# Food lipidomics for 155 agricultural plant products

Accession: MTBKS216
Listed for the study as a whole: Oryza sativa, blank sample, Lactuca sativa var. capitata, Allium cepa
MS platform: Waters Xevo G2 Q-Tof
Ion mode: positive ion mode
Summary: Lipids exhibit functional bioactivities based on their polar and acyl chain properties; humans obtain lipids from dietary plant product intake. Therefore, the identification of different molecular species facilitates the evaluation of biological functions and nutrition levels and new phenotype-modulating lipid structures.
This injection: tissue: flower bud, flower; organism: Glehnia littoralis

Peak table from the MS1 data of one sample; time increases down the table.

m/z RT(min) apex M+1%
803.544 3.09 2.8e2 -
449.336 3.10 7.8e2 -
111.093 3.10 5.4e2 -
261.152 3.10 4.3e2 -
613.487 3.10 3.6e2 -
424.339 3.10 3.0e2 -
423.329 3.11 1.2e3 -
422.328 3.11 9.9e2 -
568.429 3.11 5.7e2 -
435.312 3.11 5.4e2 -
816.550 3.11 5.3e2 -
181.122 3.11 3.6e2 -
415.358 3.11 2.9e2 -
824.569 3.11 2.5e2 -
413.265 3.13 1.7e3 -
567.418 3.13 1.6e3 -
436.343 3.13 1.1e3 45
780.554 3.13 4.3e2 -
826.572 3.13 3.9e2 -
445.121 3.13 3.4e2 -
524.387 3.13 3.3e2 -
429.239 3.13 3.0e2 -
604.418 3.13 2.8e2 -
139.122 3.13 2.5e2 -
280.161 3.14 9.3e2 -
429.385 3.14 3.8e2 -
568.414 3.15 1.0e3 27
816.523 3.15 3.3e2 -
427.354 3.16 1.7e3 -
147.063 3.16 3.6e2 -
111.089 3.16 2.6e2 -
799.562 3.17 9.8e2 -
568.408 3.17 5.8e2 -
271.098 3.17 3.7e2 -
714.506 3.17 2.9e2 -
129.106 3.17 2.9e2 -
828.589 3.17 2.6e2 -
597.407 3.18 1.3e3 -
592.455 3.18 1.1e3 46
428.352 3.18 7.2e2 -
434.807 3.18 5.0e2 -
129.054 3.18 4.8e2 -
799.534 3.18 4.5e2 -
813.560 3.18 3.6e2 -
774.511 3.18 1.2e3 -
850.610 3.18 5.7e2 -
217.048 3.18 5.1e2 -
797.549 3.18 5.1e2 -
203.035 3.18 5.0e2 -
873.518 3.18 4.2e2 -
207.156 3.18 4.0e2 -
524.395 3.18 3.3e2 -
842.583 3.18 2.7e2 -
271.101 3.19 4.1e2 -
217.054 3.19 3.9e2 -
754.508 3.19 3.8e2 -
287.236 3.19 3.4e2 -
118.088 3.19 2.8e2 -
567.416 3.20 9.9e2 -
800.557 3.20 8.2e2 -
872.536 3.20 4.1e2 -
203.174 3.20 3.5e2 -
593.469 3.20 3.1e2 -
379.300 3.20 9.4e2 -
809.519 3.20 9.3e2 -
135.115 3.20 3.4e2 -
128.108 3.20 3.3e2 -
461.347 3.20 2.9e2 -
813.520 3.20 2.8e2 -
188.955 3.21 7.8e2 -
153.128 3.21 2.8e2 -
856.517 3.21 7.3e2 -
339.270 3.21 4.2e2 -
521.421 3.21 2.7e2 -
422.804 3.22 8.0e2 -
827.601 3.22 7.9e2 -
227.177 3.22 6.5e2 -
169.134 3.22 6.2e2 -
409.775 3.22 3.6e2 -
851.617 3.22 3.2e2 -
613.458 3.22 2.9e2 -
170.129 3.22 1.0e3 -
780.527 3.22 3.9e2 -
569.434 3.22 3.1e2 -
435.296 3.22 6.1e2 -
450.364 3.22 5.6e2 -
522.407 3.22 2.9e2 -
171.117 3.22 2.8e2 -
405.311 3.22 2.8e2 -
443.332 3.23 1.5e3 -
483.357 3.23 7.8e2 -
505.214 3.23 5.9e2 -
797.561 3.23 4.6e2 -
425.304 3.23 1.2e3 -
430.805 3.23 9.8e2 78
171.149 3.23 5.6e2 -
785.518 3.23 5.5e2 -
185.129 3.23 4.6e2 -
150.027 3.23 3.6e2 -
199.134 3.23 3.5e2 -
819.570 3.23 3.5e2 -
429.377 3.24 1.5e3 -
503.204 3.24 1.1e3 -
245.192 3.24 9.4e2 -
393.291 3.24 8.9e2 -
401.779 3.24 5.3e2 -
933.570 3.24 3.3e2 -
157.101 3.24 3.2e2 -
842.560 3.24 3.1e2 -
339.275 3.24 2.7e2 -
782.552 3.24 2.7e2 -
750.563 3.24 1.5e3 36
796.548 3.24 1.4e3 -
785.560 3.24 1.1e3 -
758.572 3.24 7.3e2 -
435.284 3.24 6.5e2 -
181.124 3.24 5.4e2 -
828.580 3.24 5.1e2 -
818.578 3.24 4.7e2 -
567.409 3.25 1.2e3 -
171.138 3.25 5.4e2 -
165.090 3.25 3.4e2 -
666.535 3.25 2.8e2 -
580.452 3.25 1.8e3 32
190.958 3.25 1.1e3 -
826.575 3.25 6.5e2 -
775.573 3.25 4.1e2 -
449.328 3.25 2.5e2 -
423.327 3.26 1.4e3 -
690.501 3.26 8.4e2 -
413.267 3.26 4.8e2 -
177.058 3.26 2.7e2 -
567.420 3.26 1.5e3 -
586.411 3.26 9.6e2 -
395.294 3.26 7.9e2 -
786.553 3.26 5.3e2 -
770.530 3.26 3.4e2 -
583.419 3.26 2.6e2 -
815.548 3.27 5.1e2 -
409.338 3.27 4.0e2 -
203.178 3.27 3.4e2 -
816.572 3.27 9.9e2 -
932.523 3.27 8.6e2 -
775.536 3.27 6.3e2 -
271.100 3.27 4.9e2 -
798.534 3.27 4.0e2 -
601.442 3.27 3.4e2 -
436.340 3.27 6.4e2 -
851.608 3.27 5.8e2 -
634.496 3.27 5.0e2 -
207.162 3.27 3.3e2 -
721.411 3.28 5.6e2 -
792.576 3.28 5.3e2 -
703.418 3.28 3.1e2 -
255.210 3.28 1.3e3 -
738.448 3.28 5.3e2 -
749.515 3.28 4.5e2 -
776.580 3.28 4.3e2 -
423.301 3.28 3.0e2 -
850.583 3.29 9.7e2 -
784.534 3.29 7.6e2 -
203.037 3.29 5.5e2 -
301.212 3.29 3.5e2 -
785.573 3.29 3.0e2 -
1166.890 3.29 3.0e2 -
613.409 3.29 2.8e2 -
1171.832 3.29 8.9e2 -
773.551 3.29 6.0e2 -
738.422 3.29 6.0e2 47
615.499 3.29 4.0e2 -
129.105 3.29 3.5e2 -
533.374 3.29 2.9e2 -
690.487 3.29 2.9e2 -
816.560 3.30 1.0e3 -
450.356 3.30 8.4e2 -
828.587 3.30 7.4e2 -
772.562 3.30 6.6e2 -
800.565 3.30 6.0e2 -
782.547 3.30 5.8e2 -
722.478 3.30 5.6e2 -
714.513 3.30 4.9e2 -
601.426 3.30 3.7e2 -
796.547 3.30 8.9e2 -
798.570 3.30 8.1e2 -
792.569 3.30 7.1e2 -
738.496 3.30 6.1e2 -
271.095 3.30 3.0e2 -
393.290 3.30 2.6e2 -
147.932 3.31 1.2e3 -
203.033 3.31 4.8e2 -
443.319 3.31 3.7e2 -
522.385 3.31 7.2e2 -
568.418 3.31 5.6e2 -
780.573 3.31 4.8e2 -
606.476 3.31 4.6e2 -
739.484 3.31 3.5e2 -
139.150 3.31 2.8e2 -
566.377 3.32 5.1e2 -
833.533 3.32 3.4e2 -
756.560 3.32 3.3e2 -
816.571 3.33 1.8e3 -
850.601 3.33 1.1e3 -
566.387 3.33 7.4e2 -
371.321 3.33 6.4e2 -
571.472 3.33 5.4e2 -
322.310 3.33 4.2e2 -
377.289 3.33 3.7e2 -
853.485 3.33 3.2e2 -
727.465 3.33 2.8e2 -
774.508 3.34 1.3e3 -
849.529 3.34 9.5e2 -
369.386 3.34 8.1e2 -
738.521 3.34 5.3e2 -
799.576 3.34 4.6e2 -
833.503 3.34 4.4e2 -
730.525 3.34 3.7e2 -
432.392 3.34 3.2e2 -
147.936 3.36 7.5e2 -
779.519 3.36 6.5e2 -
810.603 3.36 2.8e2 -
808.548 3.37 1.6e3 52
750.514 3.37 1.2e3 -
851.597 3.37 6.0e2 -
601.438 3.37 4.1e2 -
690.512 3.37 3.9e2 -
404.774 3.37 3.5e2 -
371.311 3.38 4.0e2 -
755.522 3.41 4.3e2 -
190.956 3.45 1.1e3 -
392.286 3.45 8.6e2 -
445.349 3.47 1.4e3 -
642.514 3.47 7.3e2 -
145.101 3.47 7.2e2 -
760.491 3.47 5.9e2 -
567.407 3.48 1.1e3 -
143.085 3.48 8.4e2 -
785.545 3.48 4.8e2 -
816.521 3.48 4.4e2 -
828.597 3.48 4.2e2 -
852.571 3.52 1.6e3 -
770.490 3.52 1.3e3 -
828.583 3.52 3.3e2 -
129.070 3.52 3.0e2 -
791.569 3.55 8.2e2 -
643.528 3.55 2.9e2 -
800.579 3.58 8.9e2 -
188.958 3.58 7.9e2 -
501.350 3.58 3.5e2 -
818.586 3.60 8.8e2 -
782.557 3.60 8.2e2 -
800.526 3.60 6.6e2 -
683.470 3.61 9.2e2 -
760.529 3.61 5.6e2 -
702.530 3.61 4.6e2 -
171.152 3.61 4.3e2 -
801.572 3.61 4.0e2 -
169.128 3.62 8.0e2 -
419.321 3.62 5.8e2 -
171.147 3.63 7.5e2 -
443.325 3.63 5.9e2 -
129.104 3.63 5.4e2 -
279.161 3.63 3.8e2 -
802.598 3.64 9.8e2 -
684.464 3.64 6.2e2 -
203.180 3.64 4.3e2 -
720.541 3.66 6.7e2 -
1488.008 3.66 6.2e2 -
783.536 3.66 6.1e2 -
666.524 3.69 1.1e3 -
337.271 3.69 9.9e2 -
800.563 3.69 8.0e2 -
567.404 3.69 3.3e2 -
616.494 3.72 1.2e3 -
777.568 3.72 7.1e2 -
798.566 3.72 6.9e2 -
597.496 3.72 5.6e2 -
864.567 3.72 3.6e2 -
217.048 3.72 3.3e2 -
188.959 3.75 6.3e2 -
761.510 3.79 1.2e3 -
147.932 3.79 1.1e3 -
817.558 3.79 3.9e2 -
732.534 3.82 1.6e3 -
167.032 3.82 5.4e2 -
817.385 3.86 8.0e2 -
531.401 3.86 7.9e2 -
689.490 3.86 7.6e2 -
1468.037 3.90 1.3e3 -
391.278 3.93 1.0e3 -
573.500 3.93 4.9e2 -
1494.062 3.97 1.7e3 -
1481.082 3.97 1.1e3 -
1561.066 3.97 9.4e2 -
782.782 4.00 1.3e3 -
783.009 4.00 1.0e3 -
1519.055 4.00 9.3e2 -
1463.025 4.00 7.2e2 -
1431.043 4.04 1.8e3 -
1454.026 4.04 1.7e3 -
751.554 4.04 4.7e2 -
804.567 4.07 6.9e2 -
692.527 4.07 4.4e2 -
1473.086 4.15 1.3e3 -
1512.115 4.15 1.0e3 -
1511.137 4.15 4.1e2 -
184.072 4.18 1.3e3 -
1539.140 4.18 9.9e2 -
1514.133 4.18 6.8e2 -
1456.045 4.22 1.1e3 129
1567.174 4.22 8.5e2 -
779.571 4.22 7.7e2 -
1446.079 4.22 6.9e2 -
759.757 4.22 4.9e2 -
761.418 4.22 4.6e2 -
948.665 4.25 1.9e3 -
1484.068 4.25 1.2e3 -
1482.055 4.25 8.3e2 -
1472.099 4.25 4.2e2 -
785.417 4.29 1.6e3 -
843.606 4.29 8.6e2 -
1481.054 4.29 5.2e2 -
652.553 4.32 1.4e3 -
613.486 4.32 1.1e3 -
602.527 4.32 7.5e2 -
1431.075 4.32 7.1e2 -
1415.017 4.32 6.5e2 -
700.493 4.36 8.4e2 -
190.960 4.36 6.8e2 -
1556.185 4.36 5.2e2 -
673.482 4.40 1.8e3 -
1488.112 4.40 1.6e3 -
1515.133 4.40 1.2e3 -
391.280 4.40 9.8e2 -
1533.155 4.43 1.3e3 -
796.573 4.43 4.9e2 -
527.459 4.47 1.7e3 -
577.523 4.47 1.6e3 -
1433.058 4.47 9.6e2 -
761.451 4.50 1.8e3 -
842.595 4.53 9.8e2 -
818.570 4.53 4.4e2 -
1505.134 4.58 1.3e3 -
749.598 4.58 9.4e2 -
1483.103 4.58 6.3e2 -
896.687 4.58 6.2e2 -
1532.147 4.61 1.8e3 -
597.489 4.61 1.7e3 -
1489.114 4.61 8.3e2 -
427.371 4.61 4.6e2 -
824.557 4.61 2.8e2 -
582.507 4.64 1.5e3 -
147.931 4.64 8.7e2 -
1485.098 4.64 8.7e2 -
1462.093 4.64 7.1e2 -
1558.181 4.64 5.5e2 -
892.495 4.64 4.4e2 -
801.640 4.64 4.0e2 -
780.560 4.67 1.8e3 -
779.569 4.67 9.7e2 -
621.526 4.67 5.6e2 -
740.529 4.67 4.0e2 -
843.625 4.67 3.6e2 -
964.695 4.70 1.8e3 -
171.145 4.70 9.8e2 -
799.594 4.70 8.1e2 -
1486.071 4.70 7.4e2 89
757.574 4.70 6.2e2 -
447.370 4.72 5.7e2 -
698.469 4.72 4.9e2 -
705.521 4.72 2.8e2 -
190.957 4.74 1.1e3 -
764.638 4.74 1.0e3 -
391.287 4.74 1.0e3 -
803.613 4.74 5.6e2 -
613.481 4.77 1.2e3 -
699.493 4.77 1.2e3 29
755.547 4.77 2.6e2 -
335.261 4.80 1.2e3 -
745.576 4.80 9.7e2 -
621.545 4.80 7.9e2 -
271.093 4.80 3.9e2 -
765.600 4.80 3.7e2 -
805.579 4.83 1.4e3 54
673.478 4.83 1.1e3 -
656.469 4.83 1.0e3 -
693.528 4.83 9.7e2 -
817.594 4.83 9.6e2 -
661.554 4.83 8.3e2 -
188.958 4.83 8.2e2 -
111.091 4.83 7.0e2 -
754.533 4.83 5.2e2 -
839.627 4.83 4.7e2 -
516.440 4.87 1.5e3 -
634.399 4.87 1.2e3 -
697.483 4.87 1.1e3 -
726.415 4.87 6.5e2 -
760.486 4.87 2.8e2 -
339.285 4.89 1.4e3 -
149.931 4.89 7.1e2 -
129.099 4.89 3.2e2 -
